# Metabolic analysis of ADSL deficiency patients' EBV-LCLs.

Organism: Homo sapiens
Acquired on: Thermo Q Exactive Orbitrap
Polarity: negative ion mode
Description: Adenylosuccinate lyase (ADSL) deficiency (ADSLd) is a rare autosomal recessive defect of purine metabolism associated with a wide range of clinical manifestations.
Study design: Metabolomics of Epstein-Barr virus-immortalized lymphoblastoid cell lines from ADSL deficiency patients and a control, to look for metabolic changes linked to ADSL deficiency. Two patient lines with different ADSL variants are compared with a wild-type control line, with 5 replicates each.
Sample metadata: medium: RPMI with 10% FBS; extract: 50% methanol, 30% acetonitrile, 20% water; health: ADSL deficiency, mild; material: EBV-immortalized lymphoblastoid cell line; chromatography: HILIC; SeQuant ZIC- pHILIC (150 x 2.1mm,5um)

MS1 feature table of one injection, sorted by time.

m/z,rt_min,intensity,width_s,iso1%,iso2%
126.020,10.10,5.3e4,35,-,-
203.093,10.10,4.8e4,11,-,-
168.043,10.12,5.2e5,16,-,-
230.040,10.12,2.7e5,24,-,-
357.077,10.12,2.1e5,10,-,-
334.106,10.12,7.5e4,16,-,-
114.936,10.12,6.7e4,13,-,-
103.999,10.14,5.3e5,74,-,-
73.030,10.14,5.2e5,13,-,-
80.012,10.14,4.5e5,57,-,-
335.095,10.14,3.6e5,15,-,-
808.120,10.14,1.7e5,13,-,-
280.983,10.14,7.3e4,88,-,-
125.900,10.16,3.6e5,19,-,-
403.556,10.16,3.3e5,11,28,-
145.054,10.16,3.1e5,14,-,-
239.077,10.16,1.4e5,15,-,-
385.147,10.18,4.4e5,14,-,-
107.025,10.18,1.9e5,14,-,-
133.087,10.18,1.1e5,40,-,-
213.050,10.18,5.7e4,13,-,-
254.698,10.18,5.0e4,9,-,-
229.044,10.20,5.0e5,15,-,-
125.036,10.20,3.6e5,15,-,-
649.216,10.20,2.8e5,9,28,-
356.150,10.20,2.6e5,10,-,-
503.147,10.20,1.5e5,13,-,-
817.268,10.20,1.5e5,9,-,-
265.021,10.20,1.2e5,19,-,-
207.103,10.20,1.2e5,169,-,-
366.152,10.20,1.0e5,18,-,-
183.018,10.20,9.8e4,11,-,-
331.072,10.20,9.3e4,34,-,-
329.087,10.20,8.2e4,6,-,-
249.171,10.20,8.0e4,60,-,-
524.201,10.20,7.5e4,11,-,-
692.253,10.20,6.7e4,7,-,-
148.040,10.20,6.3e4,11,-,-
101.072,10.22,2.9e5,14,-,-
201.019,10.22,2.8e5,15,-,-
115.921,10.22,2.4e5,8,-,-
109.041,10.22,1.6e5,14,-,-
371.131,10.22,1.1e5,16,-,-
433.073,10.22,8.2e4,9,-,-
251.026,10.22,7.9e4,14,-,-
243.039,10.22,7.2e4,10,-,-
383.194,10.22,5.7e4,6,-,-
803.251,10.24,1.2e5,6,-,-
96.960,10.24,1.1e5,8,-,-
137.024,10.24,8.9e4,93,-,-
131.030,10.24,7.2e4,6,-,-
467.149,10.27,4.5e5,9,-,-
145.043,10.27,4.0e5,10,-,-
95.025,10.27,2.8e5,19,-,-
635.201,10.27,2.3e5,9,-,-
82.030,10.27,1.2e5,42,-,-
131.061,10.27,9.5e4,9,-,-
205.160,10.27,8.7e4,214,-,-
145.092,10.27,5.8e4,13,-,-
111.020,10.29,4.6e5,18,-,-
97.041,10.29,1.5e5,73,-,-
145.075,10.29,1.3e5,14,-,-
143.916,10.29,1.1e5,19,-,-
144.078,10.29,8.8e4,11,-,-
145.038,10.29,8.5e4,11,-,-
342.135,10.29,7.0e4,14,-,-
789.236,10.29,5.3e4,9,-,-
621.184,10.31,1.1e5,9,-,-
187.004,10.31,8.2e4,13,-,-
114.936,10.31,8.0e4,11,-,-
257.103,10.31,4.8e4,13,-,-
96.009,10.33,5.3e5,97,-,-
132.043,10.33,2.0e5,11,-,-
453.133,10.33,1.4e5,8,-,-
215.029,10.33,1.4e5,13,-,-
263.100,10.33,8.9e4,10,-,-
321.080,10.35,2.1e5,13,-,-
131.051,10.35,2.0e5,8,-,-
94.993,10.35,1.1e5,13,-,-
180.813,10.35,9.5e4,15,-,-
489.131,10.35,9.2e4,11,-,-
307.064,10.35,6.6e4,5,-,-
397.005,10.35,6.4e4,11,-,-
125.900,10.37,3.8e5,18,-,-
94.984,10.37,7.3e4,18,-,-
352.137,10.37,6.4e4,13,-,-
202.072,10.37,5.9e4,16,-,-
306.011,10.37,5.8e4,10,-,-
251.148,10.37,5.5e4,32,-,-
487.179,10.37,5.0e4,6,-,-
325.125,10.37,4.9e4,9,-,-
193.021,10.39,1.9e5,13,-,-
343.062,10.39,1.2e5,15,-,-
177.023,10.39,8.3e4,9,-,-
249.055,10.39,7.3e4,13,-,-
103.015,10.39,6.2e4,24,-,-
99.020,10.39,6.0e4,22,-,-
169.051,10.39,4.2e4,29,-,-
145.051,10.41,2.9e5,34,-,-
341.109,10.41,1.4e5,13,-,-
250.037,10.41,6.9e4,18,-,-
134.865,10.41,6.7e4,13,-,-
383.054,10.41,5.1e4,8,-,-
297.135,10.41,4.7e4,19,-,-
160.849,10.41,4.6e4,10,-,-
94.990,10.41,4.5e4,23,-,-
135.971,10.41,4.5e4,22,-,-
266.741,10.41,4.3e4,15,-,-
329.046,10.41,4.2e4,5,-,-
258.993,10.43,1.6e5,10,-,-
216.024,10.43,1.5e5,14,-,-
298.985,10.43,1.2e5,8,-,-
253.145,10.43,6.6e4,10,-,-
364.957,10.43,6.6e4,8,-,-
378.973,10.43,6.3e4,6,-,-
181.014,10.43,5.0e4,14,-,-
312.915,10.43,4.9e4,9,-,-
172.062,10.43,4.6e4,16,-,-
78.919,10.46,2.1e5,18,-,-
140.919,10.46,1.3e5,15,-,-
294.904,10.46,1.0e5,9,-,-
222.765,10.46,9.4e4,14,-,-
219.167,10.46,8.8e4,14,-,-
94.984,10.46,8.6e4,16,-,-
313.001,10.46,8.1e4,10,-,-
207.830,10.46,5.3e4,22,-,-
201.113,10.46,4.7e4,18,-,-
252.169,10.46,4.3e4,20,-,-
144.976,10.48,5.0e5,33,-,-
162.960,10.48,3.8e5,13,-,-
235.954,10.48,2.1e5,15,-,-
142.917,10.48,1.2e5,15,-,-
195.906,10.48,1.1e5,15,-,-
272.884,10.48,1.0e5,11,-,-
197.082,10.48,6.6e4,22,-,-
149.061,10.48,6.5e4,11,-,-
400.868,10.48,6.0e4,6,-,-
198.023,10.48,5.3e4,23,-,-
271.119,10.48,4.2e4,37,-,-
204.913,10.48,4.2e4,8,-,-
141.019,10.48,4.2e4,11,-,-
228.932,10.50,3.3e5,11,-,-
174.955,10.50,2.8e5,14,-,-
156.943,10.50,1.9e5,20,-,-
188.939,10.50,1.7e5,11,-,-
122.968,10.50,1.3e5,24,-,-
252.884,10.50,1.2e5,14,-,-
146.966,10.50,9.9e4,10,-,-
334.897,10.50,9.7e4,10,-,-
313.931,10.50,9.1e4,11,-,-
222.915,10.50,8.9e4,10,-,-
206.950,10.50,8.2e4,10,-,-
331.556,10.50,7.2e4,9,-,-
224.763,10.50,6.6e4,15,-,-
155.947,10.50,6.1e4,10,-,-
234.922,10.50,6.0e4,9,-,-
115.051,10.50,4.7e4,23,-,-
173.957,10.52,4.6e5,14,15,-
664.119,10.52,4.3e5,11,30,-
254.882,10.52,1.2e5,13,-,-
206.047,10.52,1.1e5,22,-,-
208.935,10.52,9.0e4,11,-,-
233.924,10.52,8.1e4,13,-,-
140.986,10.52,6.3e4,47,-,-
233.103,10.52,4.5e4,6,-,-
268.925,10.52,4.4e4,8,-,-
94.978,10.54,7.6e4,24,-,-
283.079,10.54,5.6e4,11,-,-
160.949,10.54,4.8e4,22,-,-
76.970,10.56,4.0e5,21,-,-
125.900,10.56,3.2e5,9,-,-
131.035,10.56,1.9e5,24,-,-
368.038,10.56,1.8e5,10,-,-
278.001,10.56,1.6e5,6,-,-
372.023,10.56,1.6e5,9,-,-
226.109,10.56,5.4e4,14,-,-
299.114,10.56,5.3e4,13,-,-
219.088,10.56,4.9e4,16,-,-
277.145,10.56,4.8e4,27,-,-
267.072,10.56,4.6e4,9,-,-
203.093,10.56,4.2e4,8,-,-
107.934,10.58,2.9e5,112,-,-
194.869,10.58,1.7e5,43,-,-
187.061,10.58,1.7e5,193,-,-
411.090,10.58,9.3e4,10,-,-
199.061,10.58,9.0e4,203,-,-
129.541,10.58,8.2e4,10,-,-
293.082,10.58,6.6e4,9,-,-
87.020,10.58,5.7e4,47,-,-
321.131,10.58,4.9e4,9,-,-
350.041,10.60,3.2e5,10,-,-
99.045,10.60,2.3e5,29,-,-
189.077,10.60,1.4e5,52,-,-
306.136,10.60,1.3e5,13,-,-
244.119,10.60,1.0e5,10,-,-
174.077,10.60,9.2e4,10,-,-
216.088,10.60,9.0e4,8,-,-
231.087,10.60,8.0e4,24,-,-
123.009,10.60,6.6e4,21,-,-
200.057,10.60,6.4e4,13,-,-
